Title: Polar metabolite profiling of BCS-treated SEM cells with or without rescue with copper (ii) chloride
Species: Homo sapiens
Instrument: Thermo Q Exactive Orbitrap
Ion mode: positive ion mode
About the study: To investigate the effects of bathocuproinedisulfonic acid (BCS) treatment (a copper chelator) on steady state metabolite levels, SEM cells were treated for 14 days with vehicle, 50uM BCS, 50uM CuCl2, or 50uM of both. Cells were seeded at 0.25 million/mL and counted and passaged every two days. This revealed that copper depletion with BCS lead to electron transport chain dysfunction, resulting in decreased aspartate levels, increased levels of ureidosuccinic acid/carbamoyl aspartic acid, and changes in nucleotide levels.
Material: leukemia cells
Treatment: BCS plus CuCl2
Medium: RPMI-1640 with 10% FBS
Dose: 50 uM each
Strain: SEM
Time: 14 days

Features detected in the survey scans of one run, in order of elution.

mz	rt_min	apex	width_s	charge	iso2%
589.042	11.07	4.6e5	12	1	-
759.968	11.07	1.9e5	23	-	-
212.084	11.07	9.5e4	12	-	-
426.989	11.07	8.8e4	10	-	-
180.050	11.07	8.1e4	16	-	-
291.082	11.07	7.4e4	20	-	-
263.076	11.07	7.0e4	21	-	-
431.100	11.07	5.5e4	16	-	-
191.066	11.10	2.0e5	13	-	-
279.070	11.10	6.5e4	9	-	-
753.963	11.10	5.9e4	13	-	-
240.142	11.10	5.5e4	201	-	-
567.059	11.12	1.9e5	12	-	-
97.029	11.12	1.4e5	12	-	-
213.094	11.12	7.8e4	19	-	-
123.117	11.12	7.3e4	88	-	-
567.967	11.15	2.2e5	23	1	-
912.000	11.15	1.1e5	9	-	-
586.974	11.15	9.8e4	17	-	-
97.027	11.15	7.8e4	13	-	-
153.993	11.15	7.6e4	18	-	-
82.014	11.15	5.3e4	20	-	-
245.194	11.15	5.2e4	141	-	-
546.999	11.17	3.4e5	15	1	18
560.922	11.17	3.0e5	18	1	-
194.085	11.17	1.6e5	24	-	-
563.920	11.17	1.3e5	17	-	-
139.018	11.17	1.2e5	24	-	-
97.991	11.17	1.2e5	15	-	-
545.958	11.17	1.0e5	21	-	-
369.098	11.17	9.2e4	7	-	-
410.024	11.17	5.7e4	9	-	-
533.999	11.17	5.5e4	17	-	-
565.916	11.17	5.4e4	17	-	-
252.144	11.17	5.2e4	63	-	-
348.069	11.20	3.1e5	21	-	-
212.087	11.20	8.8e4	14	-	-
147.080	11.20	7.6e4	214	-	-
525.030	11.20	7.3e4	15	-	-
168.069	11.20	7.2e4	27	-	-
260.196	11.20	7.1e4	13	-	-
313.175	11.20	7.0e4	80	-	-
567.927	11.20	6.4e4	27	-	-
223.096	11.20	5.7e4	187	-	-
601.951	11.22	1.7e5	18	-	-
746.095	11.22	1.3e5	12	-	-
214.099	11.22	1.2e5	19	-	-
611.972	11.22	7.5e4	17	-	-
627.945	11.25	2.4e5	21	1	-
243.026	11.25	2.2e5	12	-	-
104.107	11.25	2.1e5	23	-	-
137.065	11.25	1.2e5	33	-	-
364.064	11.25	9.8e4	11	-	-
281.098	11.25	7.5e4	27	-	-
538.084	11.25	7.0e4	12	-	-
284.098	11.25	5.9e4	62	-	-
551.953	11.27	4.5e5	24	1	19
303.047	11.27	2.6e5	14	-	-
589.950	11.27	8.9e4	29	-	-
223.064	11.27	5.0e4	36	-	-
159.040	11.30	3.0e5	9	-	-
258.061	11.30	2.2e5	14	-	-
706.010	11.30	1.3e5	9	-	-
88.039	11.30	9.9e4	12	-	-
116.034	11.30	7.5e4	6	-	-
261.037	11.30	6.9e4	11	-	-
215.007	11.32	9.6e4	11	-	-
294.081	11.32	9.3e4	20	-	-
312.092	11.32	9.2e4	14	-	-
264.071	11.32	7.0e4	33	-	-
317.047	11.35	1.9e5	14	-	-
266.088	11.35	6.4e4	50	-	-
362.118	11.37	2.2e5	12	-	-
166.086	11.37	5.1e4	50	-	-
375.113	11.40	2.5e5	11	-	-
319.112	11.40	1.1e5	14	-	-
360.112	11.43	1.7e5	11	-	-
307.065	11.43	1.3e5	9	-	-
744.079	11.43	1.2e5	11	-	-
287.037	11.43	6.2e4	11	-	-
365.067	11.45	1.8e5	14	-	-
381.040	11.45	7.1e4	9	-	-
245.027	11.45	6.3e4	9	-	-
246.985	11.48	7.5e4	26	-	-
649.974	11.48	5.8e4	8	-	-
343.052	11.50	4.7e5	11	-	-
363.150	11.50	2.4e5	9	-	-
350.155	11.50	2.2e5	11	-	-
231.011	11.50	2.0e5	23	-	-
252.992	11.50	1.3e5	24	-	-
287.087	11.50	6.1e4	6	-	-
149.064	11.50	6.0e4	17	-	-
208.982	11.50	5.9e4	15	-	-
408.160	11.50	5.2e4	8	-	-
631.166	11.53	1.3e5	8	-	-
140.995	11.53	8.4e4	12	-	-
538.166	11.53	5.1e4	17	-	-
187.000	11.55	1.5e5	15	-	-
288.071	11.55	8.7e4	14	-	-
484.275	11.58	1.9e5	15	1	-
175.180	11.58	1.7e5	33	-	-
181.008	11.58	1.7e5	26	-	-
404.024	11.58	1.6e5	14	-	-
263.087	11.58	6.5e4	12	-	-
290.145	11.60	1.3e5	14	-	-
262.139	11.60	6.2e4	9	-	-
206.055	11.60	6.0e4	37	-	-
330.029	11.60	5.0e4	15	-	-
175.144	11.65	2.3e5	17	-	-
128.953	11.65	8.9e4	11	-	-
250.051	11.65	8.4e4	34	-	-
142.948	11.65	5.6e4	30	-	-
261.037	11.65	5.2e4	11	-	-
340.079	11.68	1.5e5	11	-	-
343.083	11.68	5.7e4	9	-	-
146.165	11.70	2.7e5	32	-	-
238.038	11.70	6.2e4	11	-	-
123.092	11.70	5.2e4	235	-	-
254.996	11.78	1.1e5	18	-	-
117.114	11.81	2.3e5	15	-	-
746.095	11.81	2.2e5	12	1	-
307.076	11.81	1.4e5	12	-	-
207.109	11.81	1.1e5	11	-	-
170.092	11.83	4.7e5	111	1	-
115.964	11.83	1.2e5	12	-	-
124.040	11.83	5.6e4	30	-	-
139.988	11.83	5.2e4	11	-	-
256.951	11.83	5.1e4	9	-	-
123.040	11.86	4.7e5	20	-	-
195.025	11.86	4.7e5	12	-	-
164.067	11.86	3.4e5	27	-	-
156.991	11.86	2.6e5	12	-	-
228.975	11.86	2.4e5	12	-	-
141.051	11.86	2.3e5	29	-	-
310.086	11.86	2.3e5	12	-	-
276.071	11.86	1.2e5	11	-	-
213.036	11.86	1.1e5	12	-	-
230.971	11.86	1.1e5	11	-	-
236.051	11.86	1.0e5	11	-	-
270.002	11.86	9.3e4	11	-	-
265.976	11.86	9.0e4	12	-	-
158.986	11.86	8.2e4	12	-	-
281.026	11.86	7.9e4	12	-	-
125.038	11.86	6.9e4	20	-	-
82.014	11.86	6.5e4	17	-	-
197.023	11.86	6.0e4	11	-	-
196.025	11.86	5.1e4	9	-	-
211.003	11.88	5.6e4	11	-	-
182.077	11.88	5.4e4	23	-	-
675.079	11.91	2.4e5	11	1	52
613.154	11.91	2.1e5	12	1	-
669.076	11.91	7.7e4	12	-	-
124.040	11.91	5.8e4	118	-	-
277.102	11.93	2.9e5	11	-	-
590.088	11.93	1.6e5	11	-	-
210.061	11.93	1.4e5	11	-	-
134.967	11.93	1.2e5	20	-	-
156.948	11.93	9.5e4	20	-	-
641.146	11.93	8.9e4	11	-	-
259.093	11.93	7.6e4	12	-	-
307.084	11.93	6.6e4	8	-	-
171.101	11.93	5.4e4	128	-	-
193.034	11.93	5.3e4	8	-	-
215.016	11.96	4.4e5	11	-	-
454.096	11.98	2.1e5	11	-	-
278.086	11.98	8.6e4	12	-	-
248.076	12.01	8.4e4	12	-	-
322.076	12.01	5.8e4	9	-	-
263.087	12.04	6.6e5	12	1	-
245.077	12.04	2.8e5	14	-	-
164.920	12.04	1.2e5	11	-	-
271.054	12.04	7.2e4	11	-	-
285.069	12.04	7.0e4	9	-	-
249.072	12.06	3.6e5	11	-	-
142.939	12.06	2.6e5	11	-	-
262.888	12.06	8.2e4	9	-	-
280.066	12.09	1.3e5	15	-	-
215.081	12.11	2.2e5	11	-	-
621.934	12.11	1.1e5	9	-	-
201.039	12.11	7.5e4	15	-	-
626.894	12.11	6.7e4	15	-	-
604.921	12.14	5.5e4	12	-	-
524.955	12.16	5.8e5	15	1	14
523.971	12.16	4.4e5	18	1	-
506.959	12.16	3.9e5	30	-	-
528.940	12.16	1.6e5	15	-	-
565.979	12.16	1.1e5	15	-	-
97.029	12.16	8.1e4	14	-	-
546.938	12.16	6.9e4	17	-	-
97.027	12.16	6.6e4	14	-	-
212.106	12.16	6.4e4	24	-	-
444.030	12.19	2.9e5	24	-	-
528.926	12.19	1.8e5	20	1	23
561.966	12.19	1.0e5	15	-	-
522.932	12.19	9.3e4	14	-	-
563.946	12.19	8.8e4	15	-	-
990.910	12.19	8.1e4	12	-	-
578.923	12.19	6.1e4	15	-	-
541.983	12.19	5.1e4	14	-	-
289.980	12.21	1.8e5	17	-	-
274.041	12.21	1.5e5	17	-	-
698.966	12.21	1.4e5	11	1	-
566.922	12.21	6.8e4	17	-	-
278.012	12.21	6.2e4	14	-	-
544.942	12.21	5.9e4	15	-	-
720.949	12.21	5.3e4	11	-	-
297.056	12.24	1.9e5	15	1	-
256.030	12.24	1.7e5	15	-	-
230.990	12.24	9.0e4	17	-	-
176.995	12.24	9.0e4	14	-	-
569.951	12.24	8.5e4	20	-	-
291.975	12.24	7.7e4	14	-	-
617.692	12.24	6.8e4	27	-	-
310.008	12.26	1.8e5	12	-	-
236.998	12.26	1.3e5	18	-	-
292.982	12.26	1.1e5	12	-	-
314.963	12.26	7.7e4	11	-	-
243.026	12.26	5.8e4	15	-	-
264.071	12.29	7.5e4	15	-	-
286.053	12.31	5.1e4	12	-	-
384.076	12.34	2.8e5	14	-	-
322.992	12.36	3.7e5	20	1	-
389.031	12.36	3.3e5	11	1	-
384.966	12.36	5.7e4	37	-	-
405.006	12.36	5.6e4	18	-	-
400.968	12.36	5.3e4	15	-	-
341.002	12.39	2.4e5	20	-	-
606.083	12.39	1.7e5	12	1	-
362.984	12.39	1.1e5	24	-	-
175.180	12.42	2.2e5	49	-	-
210.100	12.42	7.9e4	98	-	-
706.221	12.44	1.2e5	34	-	-
705.935	12.44	8.3e4	76	-	-
364.202	12.47	6.7e4	12	-	-
527.940	12.49	1.9e5	17	-	-
507.961	12.49	1.4e5	14	-	-
243.965	12.49	1.0e5	15	-	-
543.958	12.49	8.0e4	18	-	-
112.051	12.49	8.0e4	38	-	-
241.034	12.49	7.6e4	11	-	-
564.995	12.49	7.0e4	17	-	-
546.988	12.52	1.2e5	15	-	-
522.987	12.52	7.9e4	15	-	-
258.061	12.52	7.4e4	9	-	-
263.016	12.54	6.8e4	9	-	-
353.002	12.54	5.6e4	20	-	-
100.112	12.57	1.2e5	463	-	-
328.074	12.62	4.2e5	11	1	-
306.092	12.62	3.8e5	11	1	-
263.087	12.62	1.0e5	12	-	-
344.048	12.64	1.0e5	11	-	-
189.160	12.67	5.4e5	17	1	-
157.170	12.70	1.3e5	116	-	-
706.077	12.70	9.3e4	9	-	-
142.948	12.75	6.3e4	86	-	-
424.101	12.77	2.2e5	11	-	-
279.010	12.77	1.9e5	11	-	-
257.029	12.77	8.2e4	11	-	-
115.087	12.82	2.3e5	17	-	-
618.319	12.82	9.5e4	49	-	-
618.444	12.82	5.8e4	26	-	-
618.069	12.85	1.5e5	76	-	-
369.248	12.87	3.5e5	20	1	-
367.092	12.87	1.4e5	245	-	-
189.179	12.87	1.3e5	55	-	-
618.194	12.87	1.1e5	34	-	-
302.243	12.87	1.0e5	227	-	-
179.035	12.87	5.2e4	37	-	-
110.071	12.90	1.7e5	131	-	-
706.363	12.90	7.0e4	66	-	-
343.232	12.90	5.1e4	18	-	-
254.996	12.93	3.1e5	23	1	-
405.026	13.00	1.5e5	12	-	-
400.070	13.03	1.2e5	12	-	-
377.031	13.03	6.0e4	8	-	-
712.073	13.08	5.9e4	21	-	-
546.967	13.10	9.9e4	17	-	-
605.003	13.10	7.0e4	20	-	-
561.941	13.10	5.6e4	15	-	-
545.982	13.13	1.8e5	15	-	-
586.992	13.13	1.1e5	18	-	-
567.946	13.13	8.5e4	15	-	-
581.002	13.13	6.5e4	18	-	-
583.962	13.13	5.1e4	14	-	-
598.067	13.15	2.3e5	11	1	-
405.008	13.15	2.0e5	12	-	-
585.958	13.15	1.4e5	20	-	-
603.023	13.15	1.1e5	12	-	-
562.991	13.15	1.0e5	17	-	-
605.946	13.15	5.5e4	9	-	-
422.035	13.15	5.1e4	9	-	-
545.966	13.18	2.6e5	18	-	-
189.135	13.18	5.4e4	21	-	-
118.079	13.21	6.2e5	125	-	-
144.102	13.21	5.3e5	23	1	-
152.056	13.21	1.6e5	37	-	-
127.112	13.21	6.1e4	466	-	-
617.818	13.23	1.2e5	38	-	-
619.943	13.23	5.6e4	11	-	-
766.692	13.26	5.7e4	12	-	-
243.157	13.31	1.0e5	18	-	-
279.010	13.33	4.0e5	11	1	-
294.984	13.33	6.1e4	9	-	-
830.753	13.33	5.3e4	14	-	-
257.029	13.36	9.2e4	11	-	-
274.056	13.36	6.4e4	12	-	-
993.501	13.36	5.8e4	55	-	-
712.073	13.38	5.3e4	11	-	-
617.943	13.46	1.6e5	41	-	-
712.214	13.49	6.9e4	20	-	-
830.420	13.49	5.6e4	11	-	-
164.091	13.51	1.1e5	122	-	-
153.127	13.51	6.7e4	440	-	-
618.319	13.54	7.3e4	46	-	-
322.909	13.56	7.1e4	46	-	-
933.830	13.59	7.2e4	12	-	-
988.641	13.61	1.9e5	27	-	-
988.818	13.61	1.5e5	8	-	-
374.902	13.61	5.3e4	40	-	-
375.936	13.61	5.2e4	72	-	-
988.876	13.64	1.5e5	14	-	-
621.564	13.64	1.4e5	21	-	-
261.121	13.64	5.3e4	105	-	-
988.935	13.67	1.3e5	11	-	-
933.774	13.67	9.0e4	14	-	-
400.886	13.67	7.7e4	69	-	-
382.875	13.67	5.5e4	41	-	-
988.760	13.69	1.5e5	15	-	-
351.936	13.69	6.0e4	58	-	-
988.700	13.72	1.7e5	23	-	-
304.899	13.72	6.3e4	70	-	-
988.523	13.77	1.8e5	17	-	-
988.407	13.77	1.8e5	8	-	-
988.582	13.79	2.1e5	20	-	-
988.465	13.79	1.7e5	21	-	-
933.607	13.79	6.7e4	18	3	-
311.944	13.79	6.5e4	35	-	-
828.586	13.82	7.8e4	61	-	-
171.101	13.82	6.2e4	143	-	-
710.215	13.84	2.4e5	58	-	-
621.439	13.84	1.8e5	56	-	-
933.832	13.84	6.5e4	9	-	-
131.085	13.84	6.4e4	439	-	-
933.719	13.84	6.1e4	23	-	-
164.085	13.87	2.4e5	121	-	-
250.051	13.87	1.7e5	49	-	-
388.021	13.87	1.7e5	14	-	-
385.071	13.87	1.6e5	15	1	-
621.689	13.87	1.4e5	20	-	-
422.035	13.87	1.2e5	12	-	-
382.013	13.87	1.1e5	14	-	-
464.003	13.87	9.9e4	14	-	-
709.642	13.87	9.4e4	30	-	-
216.632	13.87	9.2e4	17	-	-
989.054	13.87	8.0e4	21	-	-
262.050	13.87	7.9e4	11	-	-
254.175	13.87	5.5e4	254	-	-
195.088	13.87	5.2e4	182	-	-
197.154	13.87	5.0e4	201	-	-
286.055	13.89	5.4e5	11	1	-
258.060	13.89	3.5e5	11	-	-
380.128	13.89	3.5e5	9	-	-
157.080	13.89	2.0e5	127	-	-
492.181	13.89	1.6e5	8	-	-
240.050	13.89	1.3e5	12	-	-
828.419	13.89	1.2e5	11	-	-
176.034	13.89	9.6e4	8	-	-
442.021	13.89	8.3e4	12	-	-
214.099	13.89	6.0e4	20	-	-
993.501	13.89	5.8e4	26	-	-
401.048	13.89	5.7e4	12	-	-
155.118	13.89	5.5e4	69	-	-
276.071	13.92	6.6e5	11	1	-
194.045	13.92	5.2e5	11	-	-
246.181	13.92	5.2e5	14	1	-
476.195	13.92	4.5e5	9	-	-
212.055	13.92	4.1e5	12	-	-
687.105	13.92	1.9e5	11	-	-
714.805	13.92	1.8e5	29	-	-
468.181	13.92	1.7e5	9	-	-
828.085	13.92	1.6e5	23	-	-
425.139	13.92	1.4e5	9	-	-
660.170	13.92	1.3e5	9	-	-
681.095	13.92	1.2e5	8	-	-
400.052	13.92	9.3e4	9	-	-
84.044	13.92	9.1e4	15	-	-
166.050	13.92	7.8e4	11	-	-
426.049	13.92	6.4e4	11	-	-
571.118	13.92	5.4e4	8	-	-
155.070	13.92	5.1e4	131	-	-
621.314	13.94	2.0e5	38	-	-
828.252	13.94	1.4e5	11	-	-
712.500	13.94	6.8e4	12	-	-
405.198	13.94	6.2e4	110	-	-
830.585	13.94	6.0e4	44	-	-
386.161	13.94	5.6e4	21	-	-
709.929	13.97	3.0e5	101	-	-
154.130	13.97	1.1e5	18	-	-
407.053	13.97	1.1e5	15	-	-
715.056	13.97	8.2e4	8	-	-
